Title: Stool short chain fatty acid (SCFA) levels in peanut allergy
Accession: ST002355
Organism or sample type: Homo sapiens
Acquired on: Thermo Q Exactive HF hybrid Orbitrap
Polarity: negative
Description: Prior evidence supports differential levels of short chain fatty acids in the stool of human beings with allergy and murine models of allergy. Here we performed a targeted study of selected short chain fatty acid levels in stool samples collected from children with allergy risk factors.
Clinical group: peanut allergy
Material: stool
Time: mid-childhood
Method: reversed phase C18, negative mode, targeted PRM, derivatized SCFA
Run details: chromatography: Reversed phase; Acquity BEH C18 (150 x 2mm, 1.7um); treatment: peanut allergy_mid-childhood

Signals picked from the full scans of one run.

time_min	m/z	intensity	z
4.16	194.9268	1.9e4	-
4.16	153.9324	1.3e4	-
4.16	216.9186	1.2e4	-
4.17	208.9341	4.1e4	-
4.17	267.8481	1.6e4	-
4.17	349.9377	1.5e4	-
4.17	306.0847	1.2e4	-
4.17	324.9082	1.1e4	-
4.17	203.8439	3.0e4	-
4.17	177.8441	2.7e4	-
4.17	257.9191	1.9e4	-
4.17	311.8437	1.1e4	-
4.18	253.9551	1.7e4	-
4.18	279.8613	1.2e4	-
4.18	163.0267	1.1e4	-
4.18	309.8565	3.0e4	-
4.18	216.9091	1.7e4	-
4.18	252.9035	1.4e4	-
4.18	274.9373	1.2e4	-
4.18	220.0725	1.2e4	-
4.18	222.0518	1.0e4	-
4.18	227.7935	3.0e4	-
4.18	257.9137	2.1e4	-
4.18	176.8835	1.6e4	-
4.18	158.0814	1.6e4	-
4.18	291.8542	1.1e4	-
4.19	231.8535	1.3e4	-
4.19	219.8623	2.0e4	-
4.20	189.8701	2.5e4	-
4.20	226.0732	1.3e4	-
4.20	229.0496	1.3e4	-
4.21	247.9237	2.3e4	-
4.21	229.8741	1.4e4	-
4.21	273.9186	1.3e4	-
4.22	174.8864	3.2e4	-
4.22	331.9327	1.7e4	-
4.22	245.8636	1.7e4	-
4.22	161.0559	1.5e4	-
4.22	255.8666	2.6e4	-
4.22	322.8867	2.1e4	-
4.22	209.9350	2.0e4	-
4.22	324.8589	1.8e4	-
4.22	291.8838	1.5e4	-
4.22	189.9234	1.4e4	-
4.22	213.0779	1.3e4	-
4.22	225.9155	1.2e4	-
4.23	216.8532	2.1e4	-
4.23	243.8665	2.0e4	-
4.23	443.8312	1.6e4	-
4.23	349.9376	1.3e4	-
4.23	316.9480	1.3e4	-
4.23	309.8704	1.8e4	-
4.23	151.9405	1.2e4	-
4.24	208.9312	3.1e4	-
4.24	179.8412	2.6e4	-
4.24	353.8962	2.6e4	-
4.24	265.9106	2.2e4	-
4.24	273.8774	1.4e4	-
4.24	167.8359	1.4e4	-
4.25	261.8511	3.8e4	-
4.25	265.8900	2.0e4	-
4.25	213.8872	1.8e4	-
4.25	181.0360	1.2e4	-
4.25	235.8616	1.1e4	-
4.26	198.8079	1.2e4	-
4.26	193.9317	1.2e4	-
4.26	273.9533	1.5e4	-
4.26	179.0649	1.5e4	-
4.27	303.0848	1.2e4	-
4.28	190.9749	2.1e4	-
4.28	232.9264	1.6e4	-
4.28	205.9375	1.9e4	-
4.29	193.8150	3.1e4	-
4.29	161.0558	1.7e4	-
4.29	194.0930	1.2e4	-
4.30	246.8864	2.6e4	-
4.30	244.8505	1.6e4	-
4.30	265.8955	1.8e4	-
4.31	246.9420	2.6e4	-
4.31	257.8637	2.6e4	-
4.31	175.0273	1.6e4	-
4.31	168.0294	1.4e4	-
4.31	252.9163	1.2e4	-
4.32	280.0689	1.7e4	-
4.32	274.9373	1.6e4	-
4.32	268.8799	1.6e4	-
4.33	294.9535	1.6e4	-
4.33	231.0999	1.4e4	-
4.33	349.9377	1.2e4	-
4.33	249.0741	1.2e4	-
4.34	167.8359	1.9e4	-
4.34	333.0956	1.6e4	-
4.34	266.8826	1.8e4	-
4.35	161.0557	1.9e4	-
4.35	259.8162	1.8e4	-
4.35	225.9554	1.6e4	-
4.35	256.0687	1.4e4	-
4.35	199.0721	1.7e4	-
4.35	210.9401	1.3e4	-
4.35	183.0769	1.3e4	-
4.36	228.0987	1.3e4	-
4.37	201.0891	1.3e4	-
4.38	188.0672	1.8e4	-
4.38	215.0785	1.7e4	-
4.38	273.9532	1.5e4	-
4.38	214.0387	1.4e4	-
4.38	162.0494	1.4e4	-
4.38	260.1154	1.3e4	-
4.38	235.0473	1.6e4	-
4.38	271.0686	1.2e4	-
4.39	259.8612	1.5e4	-
4.39	254.0782	1.5e4	-
4.41	158.0562	3.7e4	-
4.41	161.0557	2.3e4	-
4.41	188.0669	1.8e4	-
4.41	154.9228	1.6e4	-
4.41	179.0222	1.6e4	-
4.41	173.0227	1.5e4	-
4.41	171.0516	1.4e4	-
4.41	179.8412	1.4e4	-
4.41	229.9394	1.4e4	-
4.41	221.0789	1.3e4	-
4.41	268.8798	1.5e4	-
4.41	186.0248	1.4e4	-
4.41	176.9596	1.4e4	-
4.41	216.8299	1.3e4	-
4.42	310.1159	1.2e4	-
4.43	160.0144	1.7e4	-
4.43	216.9368	1.6e4	-
4.43	312.0950	1.8e4	-
4.44	186.0422	1.7e4	-
4.44	258.0635	1.3e4	-
4.45	158.0562	4.3e4	-
4.45	174.0513	2.7e4	-
4.45	257.9582	2.1e4	-
4.45	214.0388	2.0e4	-
4.45	187.0386	1.8e4	-
4.45	217.0495	1.5e4	-
4.46	161.0558	2.2e4	-
4.46	215.0419	1.9e4	-
4.46	172.0356	1.8e4	-
4.46	294.1210	1.8e4	-
4.46	231.0523	1.7e4	-
4.46	173.0228	1.5e4	-
4.46	285.0841	1.4e4	-
4.46	150.0300	2.1e4	-
4.46	236.0676	1.9e4	-
4.46	284.0902	1.7e4	-
4.46	202.0466	1.6e4	-
4.46	199.0722	1.6e4	-
4.46	173.0197	3.1e4	-
4.47	163.0697	1.8e4	-
4.47	288.1104	1.6e4	-
4.47	218.0568	1.6e4	-
4.47	297.1106	1.5e4	-
4.48	234.1579	1.6e4	-
4.48	283.0684	2.2e4	-
4.49	208.9341	2.4e4	-
4.49	228.0987	1.4e4	-
4.49	310.0795	1.4e4	-
4.49	199.0729	2.1e4	-
4.49	265.1056	1.9e4	-
4.49	191.9457	1.9e4	-
4.49	213.9666	1.8e4	-
4.49	275.9062	1.6e4	-
4.49	320.1002	1.5e4	-
4.49	188.0823	1.5e4	-
4.50	170.0119	2.4e4	-
4.50	161.0555	2.3e4	-
4.50	304.9142	2.0e4	-
4.50	154.9953	1.7e4	-
4.50	195.0599	1.7e4	-
4.50	169.0359	1.4e4	-
4.51	188.0672	2.6e4	-
4.52	322.1159	2.2e4	-
4.52	313.1058	2.0e4	-
4.52	229.9366	1.7e4	-
4.53	208.0360	1.9e4	-
4.53	151.0140	4.1e4	-
4.53	212.9826	2.2e4	-
4.54	318.0957	2.3e4	-
4.54	270.1111	2.2e4	-
4.54	190.0809	1.8e4	-
4.54	206.1043	1.7e4	-
4.54	306.1211	1.7e4	-
4.54	294.9534	1.5e4	-
4.54	260.0900	1.4e4	-
4.54	188.0668	2.5e4	-
4.54	257.9582	2.1e4	-
4.56	199.0730	3.2e4	-
4.56	347.1111	2.5e4	-
4.56	228.0988	2.5e4	-
4.56	287.1264	2.3e4	-
4.56	161.0556	2.3e4	-
4.56	237.0894	2.0e4	-
4.56	330.1324	1.9e4	-
4.56	179.0222	1.8e4	-
4.56	295.0797	1.8e4	-
4.56	298.0793	1.7e4	-
4.56	158.0561	3.8e4	-
